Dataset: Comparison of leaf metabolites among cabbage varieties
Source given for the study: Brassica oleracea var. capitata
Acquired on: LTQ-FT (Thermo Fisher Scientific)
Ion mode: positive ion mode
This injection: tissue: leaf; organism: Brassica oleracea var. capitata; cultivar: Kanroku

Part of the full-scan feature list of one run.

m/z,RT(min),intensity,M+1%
975.544,45.06,1.6e4,-
759.482,45.06,1.2e4,-
683.465,45.06,1.1e4,-
697.480,45.06,1.0e4,-
726.471,45.06,9.2e3,-
775.521,45.09,3.1e4,-
309.997,45.09,2.7e4,-
493.117,45.09,2.4e4,-
1121.732,45.09,1.5e4,-
610.274,45.09,1.5e4,-
707.481,45.09,9.9e3,-
810.939,45.12,1.2e4,-
1146.756,45.15,9.4e3,-
554.161,45.15,7.1e3,-
223.540,45.18,1.2e4,-
756.573,45.18,8.2e3,-
309.997,45.21,2.2e4,-
727.490,45.21,6.9e3,-
1103.703,45.24,4.2e4,-
308.000,45.24,3.2e4,-
551.853,45.24,1.9e4,-
249.206,45.24,1.2e4,-
1140.580,45.24,9.7e3,-
617.514,45.27,2.0e4,-
811.880,45.27,6.5e3,-
1123.717,45.30,3.1e4,-
380.040,45.30,2.4e4,-
640.286,45.30,1.4e4,-
1118.794,45.30,8.6e3,-
463.131,45.33,2.4e4,-
1119.769,45.33,1.1e4,-
224.186,45.33,9.3e3,-
469.354,45.36,3.7e4,-
1101.632,45.36,1.5e4,-
711.486,45.36,9.7e3,-
758.561,45.39,2.1e4,-
958.648,45.39,1.7e4,-
699.460,45.39,1.2e4,-
694.452,45.39,1.1e4,-
1123.535,45.39,1.0e4,-
